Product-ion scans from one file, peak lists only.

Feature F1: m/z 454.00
strong (>30%): 43.0000 165.0000 220.0000 404.0000
